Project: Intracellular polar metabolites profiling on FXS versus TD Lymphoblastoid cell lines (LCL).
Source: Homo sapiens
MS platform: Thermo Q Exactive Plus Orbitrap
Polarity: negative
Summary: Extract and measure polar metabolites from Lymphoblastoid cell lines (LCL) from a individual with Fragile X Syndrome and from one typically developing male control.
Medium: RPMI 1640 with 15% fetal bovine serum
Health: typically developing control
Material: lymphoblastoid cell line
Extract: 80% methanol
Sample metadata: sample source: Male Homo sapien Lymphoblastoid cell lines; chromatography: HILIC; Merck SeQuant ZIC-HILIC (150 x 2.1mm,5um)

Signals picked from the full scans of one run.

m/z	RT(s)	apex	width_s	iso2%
353.049	187	3.2e5	14	-
170.082	187	4.4e4	10	-
158.054	189	4.4e4	10	-
354.053	189	6.9e4	13	-
122.032	190	1.2e5	32	-
79.956	190	1.0e5	16	-
149.054	190	5.7e4	7	-
187.073	190	5.0e4	7	-
172.070	190	5.0e4	30	-
197.082	190	5.0e4	12	-
132.039	190	4.9e4	6	-
154.061	190	4.3e4	9	-
121.040	192	3.9e5	179	-
98.060	192	1.2e5	22	-
132.029	192	9.4e4	7	-
100.998	192	8.4e4	16	-
178.528	192	5.5e4	19	-
189.041	192	4.9e4	28	-
109.003	192	4.7e4	16	-
128.932	192	4.5e4	14	-
94.040	192	4.3e4	13	-
126.935	193	6.9e4	12	-
133.086	193	6.4e4	22	-
151.039	195	5.1e4	48	-
174.022	196	5.2e4	22	-
211.097	196	4.3e4	12	-
153.022	198	6.3e4	13	-
219.051	198	4.9e4	19	-
75.007	199	4.5e5	7	-
117.020	199	9.0e4	9	-
242.105	199	6.5e4	7	-
201.089	199	4.7e4	9	-
152.985	200	1.7e5	12	-
185.081	202	3.8e5	16	8
99.008	202	6.7e4	28	-
229.039	202	5.9e4	12	-
255.161	202	4.7e4	19	-
186.113	203	1.5e5	26	-
177.041	203	1.2e5	41	-
124.990	203	9.6e4	12	-
97.003	203	9.3e4	49	-
142.040	203	6.0e4	16	-
126.030	203	5.7e4	14	-
108.032	203	4.8e4	12	-
119.035	203	4.8e4	7	-
96.976	203	4.5e4	39	-
218.104	203	4.4e4	13	-
96.044	203	4.2e4	41	-
157.116	205	4.5e4	22	-
204.041	206	2.8e5	19	-
139.075	206	6.3e4	22	-
130.058	206	4.6e4	22	-
153.981	208	1.2e5	12	-
90.970	209	4.9e4	55	-
180.041	209	4.3e4	16	-
124.039	211	6.7e4	128	-
117.055	212	1.7e5	36	-
196.976	212	9.1e4	9	-
223.798	213	8.0e4	4	-
136.862	213	6.9e4	43	-
143.034	213	5.2e4	30	-
221.800	213	5.1e4	98	-
169.017	215	1.1e5	14	-
126.904	215	4.8e4	49	-
93.044	216	8.4e4	28	-
107.037	216	7.6e4	14	-
137.035	218	4.1e5	30	-
125.023	218	5.2e4	22	-
144.974	218	4.9e4	29	-
117.020	219	7.0e4	7	-
199.134	219	5.3e4	22	-
122.966	219	5.1e4	68	-
185.111	219	4.7e4	76	-
144.066	219	4.6e4	32	-
168.066	222	3.1e5	14	-
85.028	222	3.0e5	13	-
228.932	222	6.7e4	49	-
130.050	222	4.4e4	33	-
80.964	224	3.2e5	176	-
74.992	224	5.5e4	97	-
150.055	224	5.2e4	19	-
168.049	224	5.1e4	72	-
162.959	225	1.3e5	51	-
191.082	225	1.2e5	19	-
213.043	225	1.0e5	16	-
206.046	225	6.1e4	49	-
120.995	225	5.1e4	13	-
127.039	226	6.1e4	91	-
177.022	226	5.2e4	16	-
155.070	228	2.5e5	12	-
160.062	228	1.6e5	14	-
174.078	228	1.4e5	20	-
199.061	228	1.3e5	13	-
188.057	228	1.3e5	27	-
154.063	228	1.3e5	10	-
159.030	228	1.2e5	22	-
179.057	228	1.1e5	20	-
147.030	228	1.1e5	14	-
200.057	228	1.1e5	16	-
237.089	228	1.0e5	13	-
188.093	228	1.0e5	14	-
211.073	228	9.8e4	13	-
229.084	228	9.4e4	3	-
142.040	228	8.9e4	25	-
148.062	228	8.2e4	6	-
176.057	228	7.8e4	14	-
176.082	228	7.8e4	40	-
169.051	228	7.7e4	16	-
94.040	228	7.3e4	26	-
146.046	228	6.6e4	9	-
155.035	228	6.5e4	12	-
147.055	228	6.3e4	9	-
168.041	228	6.2e4	19	-
137.071	228	6.2e4	17	-
172.051	228	6.1e4	9	-
160.070	228	5.1e4	12	-
170.046	228	5.0e4	19	-
212.057	228	4.5e4	6	-
117.928	228	4.3e4	62	-
139.975	228	4.3e4	22	-
220.084	228	4.2e4	9	-
132.029	229	6.3e4	25	-
99.924	231	4.8e4	24	-
203.056	232	9.3e4	40	-
149.054	232	5.8e4	27	-
86.023	234	3.7e5	36	-
138.066	234	3.2e5	35	-
76.003	234	2.7e5	12	-
76.987	234	1.7e5	13	-
98.035	234	1.3e5	14	-
115.050	234	1.1e5	66	-
100.998	234	1.1e5	13	-
137.046	234	1.0e5	13	-
151.062	234	9.9e4	42	-
193.072	234	9.5e4	14	-
141.030	234	6.9e4	32	-
204.066	234	6.9e4	14	-
180.077	234	6.4e4	23	-
172.957	234	5.9e4	45	-
126.030	234	5.6e4	32	-
155.045	234	5.5e4	48	-
108.032	234	5.4e4	30	-
108.044	234	5.4e4	32	-
106.043	234	4.6e4	10	-
121.003	234	4.3e4	14	-
176.046	235	1.4e5	19	-
229.144	235	6.7e4	35	-
145.013	235	6.6e4	14	-
194.905	235	6.2e4	49	-
111.008	235	4.2e4	10	-
101.059	238	4.0e5	32	-
136.990	238	3.4e5	13	-
179.034	240	1.2e5	14	-
198.991	240	5.9e4	10	-
305.079	240	5.2e4	7	-
114.055	241	3.6e5	287	-
161.045	241	2.6e5	27	-
192.033	241	5.6e4	16	-
326.066	241	5.5e4	10	-
115.039	242	4.1e5	23	-
94.003	242	2.7e5	13	-
160.051	242	2.4e5	29	-
213.089	242	2.3e5	13	-
76.003	242	2.3e5	13	-
228.089	242	1.6e5	3	-
212.094	242	1.6e5	7	-
115.014	242	1.3e5	16	-
104.024	242	1.3e5	6	-
156.056	242	1.2e5	7	-
199.073	242	1.1e5	6	-
162.030	242	9.8e4	65	-
207.088	242	8.9e4	6	-
123.030	242	8.7e4	30	-
227.104	242	8.3e4	3	-
218.068	242	8.3e4	22	-
155.035	242	8.1e4	14	-
158.035	242	8.0e4	23	-
143.034	242	7.5e4	20	-
187.073	242	7.2e4	7	-
122.071	242	7.0e4	62	-
158.054	242	6.9e4	6	-
201.088	242	6.5e4	32	-
172.051	242	6.0e4	6	-
244.084	242	6.0e4	3	-
155.045	242	5.2e4	17	-
139.014	242	5.2e4	7	-
144.019	242	5.0e4	7	-
226.109	242	4.9e4	4	-
253.084	242	4.7e4	3	-
178.880	244	1.2e5	7	-
255.088	244	4.5e4	13	-
220.110	247	2.5e5	9	-
150.066	250	4.4e5	7	-
80.964	250	3.2e5	26	-
163.039	250	2.6e5	13	-
103.039	250	2.1e5	29	-
200.002	250	1.0e5	13	-
289.102	250	8.6e4	24	-
109.003	250	8.4e4	7	-
219.995	250	7.8e4	10	-
149.035	250	6.8e4	42	-
137.046	250	6.0e4	7	-
141.066	250	5.8e4	29	-
180.041	250	5.6e4	4	-
160.070	250	5.0e4	7	-
92.032	250	4.9e4	9	-
221.068	250	4.5e4	9	-
260.094	251	3.2e5	30	-
304.084	251	1.5e5	30	-
220.076	251	8.7e4	7	-
79.953	251	6.8e4	20	-
84.019	251	6.3e4	9	-
223.108	251	4.4e4	9	-
320.027	251	4.4e4	17	-
181.086	251	4.4e4	9	-
444.209	251	9.4e4	14	-
220.112	252	4.1e5	11	-
220.067	252	1.3e5	7	-
220.205	252	1.1e5	11	-
195.138	252	6.9e4	156	-
148.062	252	5.7e4	17	-
220.059	252	5.7e4	6	-
662.319	253	6.6e4	15	-
178.050	254	4.2e5	20	-
80.964	254	3.0e5	4	-
464.195	254	8.4e4	29	-
123.901	254	8.1e4	71	-
134.864	255	3.3e5	6	-
136.862	255	1.6e5	6	-
283.097	255	1.4e5	14	-
105.935	255	1.1e5	4	-
183.138	255	5.2e4	26	-
157.116	255	4.3e4	16	-
91.029	257	4.3e5	6	-
79.955	257	3.4e5	20	-
431.189	257	9.4e4	33	-
278.092	257	5.1e4	20	-
193.123	257	4.4e4	6	-
220.123	258	1.2e5	10	-
220.083	258	1.2e5	12	-
138.066	258	1.0e5	6	-
217.108	258	5.5e4	14	-
463.192	258	3.6e5	31	-
220.068	259	1.3e5	7	-
220.136	259	1.1e5	4	-
80.964	261	3.1e5	7	-
220.110	261	2.3e5	6	-
213.078	261	4.7e4	9	-
332.084	261	8.3e4	10	-
76.003	262	2.2e5	6	-
76.987	262	1.6e5	4	-
117.020	262	1.2e5	6	-
189.040	262	8.1e4	30	-
180.077	262	7.0e4	6	-
137.046	262	6.1e4	4	-
94.040	262	6.1e4	4	-
176.057	262	5.3e4	14	-
188.093	262	5.2e4	10	-
123.030	262	5.1e4	9	-
108.032	262	4.6e4	13	-
132.039	262	4.6e4	11	-
126.030	262	4.4e4	7	-
229.072	262	4.4e4	4	-
330.087	262	4.3e4	13	-
333.092	262	4.2e4	39	-
155.001	264	2.3e5	14	-
173.117	264	4.7e4	60	-
146.081	265	9.7e4	19	-
124.006	267	9.6e4	14	-
83.012	267	5.5e4	98	-
167.107	267	5.3e4	20	-
220.207	267	4.3e4	4	-
125.060	267	4.3e4	6	-
228.127	268	2.2e5	24	-
141.091	268	1.9e5	189	-
180.041	268	1.1e5	19	-
110.957	268	9.8e4	13	-
116.070	268	5.2e4	45	-
145.086	268	4.9e4	54	-
219.101	268	4.5e4	11	-
111.007	268	4.3e4	14	-
144.029	269	7.4e4	19	-
159.102	269	5.3e4	56	-
400.055	269	4.7e4	16	-
157.116	269	4.2e4	9	-
322.077	270	1.0e5	19	-
80.964	271	3.4e5	68	-
308.116	271	1.7e5	24	-
445.200	271	4.9e4	14	-
281.099	272	2.3e5	19	-
351.102	272	5.8e4	21	-
180.033	272	4.6e4	19	-
229.134	274	1.3e5	21	-
274.112	274	7.7e4	26	-
240.085	274	5.7e4	12	-
326.066	274	4.7e4	14	-
318.029	274	5.4e4	14	-
75.007	275	4.1e5	10	-
304.062	275	1.2e5	10	-
158.071	275	1.1e5	14	-
192.041	275	9.9e4	16	-
177.041	275	8.8e4	37	-
155.035	275	7.5e4	10	-
169.051	275	7.2e4	21	-
255.101	275	7.1e4	6	-
199.073	275	6.8e4	10	-
141.029	275	6.2e4	23	-
219.088	275	6.1e4	40	-
126.018	275	6.0e4	53	-
343.090	275	6.0e4	4	-
188.093	275	5.6e4	6	-
121.003	275	5.3e4	6	-
196.072	275	4.5e4	17	-
187.073	275	4.3e4	9	-
172.051	275	4.3e4	7	-
302.065	275	1.3e5	9	-
123.055	277	4.5e5	55	-
84.950	277	4.4e5	13	-
81.044	277	3.3e5	36	-
88.039	277	3.3e5	24	-
114.018	277	3.2e5	52	-
144.056	277	2.6e5	14	-
146.035	277	2.2e5	11	-
160.051	277	2.1e5	32	-
138.030	277	1.5e5	32	-
214.073	277	1.5e5	24	-
166.061	277	1.4e5	43	-
117.020	277	1.3e5	6	-
200.057	277	1.1e5	26	-
178.061	277	9.9e4	13	-
156.056	277	9.2e4	17	-
158.035	277	7.9e4	13	-
122.071	277	7.1e4	16	-
176.082	277	7.1e4	21	-
158.054	277	6.6e4	7	-
143.035	277	6.4e4	10	-
218.068	277	6.3e4	7	-
127.014	277	6.3e4	57	-
148.061	277	6.0e4	16	-
185.046	277	5.9e4	33	-
201.089	277	5.8e4	10	-
154.061	277	5.8e4	10	-
100.998	277	5.8e4	11	-
132.039	277	4.8e4	11	-
137.071	277	4.6e4	27	-
180.077	277	4.6e4	11	-
309.108	277	4.5e4	24	-
168.041	277	4.5e4	7	-
106.048	277	4.4e4	13	-
141.066	277	4.4e4	20	-
222.078	277	4.4e4	6	-
106.036	277	4.3e4	6	-
119.035	277	4.3e4	9	-
104.024	278	8.9e4	19	-
139.014	278	4.8e4	7	-
343.090	280	1.3e5	16	-
562.184	281	1.1e5	13	-
168.013	281	7.1e4	16	-
82.040	282	3.6e5	34	-
94.003	282	2.4e5	16	-
117.020	282	1.3e5	7	-
258.080	282	7.7e4	19	-
137.046	282	7.4e4	23	-
165.041	282	6.5e4	26	-
135.038	282	4.8e4	19	-
213.089	284	2.2e5	17	-
184.062	284	2.0e5	10	-
190.072	284	2.0e5	24	-
119.024	284	1.9e5	37	-
133.040	284	1.9e5	17	-
210.078	284	1.8e5	17	-
158.046	284	1.7e5	17	-
216.089	284	1.7e5	40	-
228.089	284	1.5e5	6	-
119.060	284	1.4e5	27	-
164.082	284	1.3e5	17	-
89.013	284	1.3e5	10	-
211.073	284	1.2e5	9	-
205.072	284	1.1e5	26	-
135.019	284	1.0e5	9	-
243.100	284	9.7e4	7	-
147.030	284	9.7e4	10	-
176.082	284	8.8e4	9	-
199.062	284	8.4e4	7	-
226.073	284	8.3e4	4	-
243.062	284	8.0e4	16	-
188.093	284	7.8e4	7	-
239.105	284	7.5e4	8	-
229.084	284	6.9e4	9	-
172.070	284	6.7e4	24	-
142.040	284	6.6e4	29	-
244.084	284	6.6e4	7	-
254.084	284	6.2e4	18	-
167.020	284	6.0e4	17	-
223.073	284	6.0e4	9	-
251.105	284	5.7e4	7	-
197.082	284	5.7e4	7	-
143.035	284	5.6e4	7	-
190.062	284	5.4e4	11	-
144.019	284	5.3e4	11	-
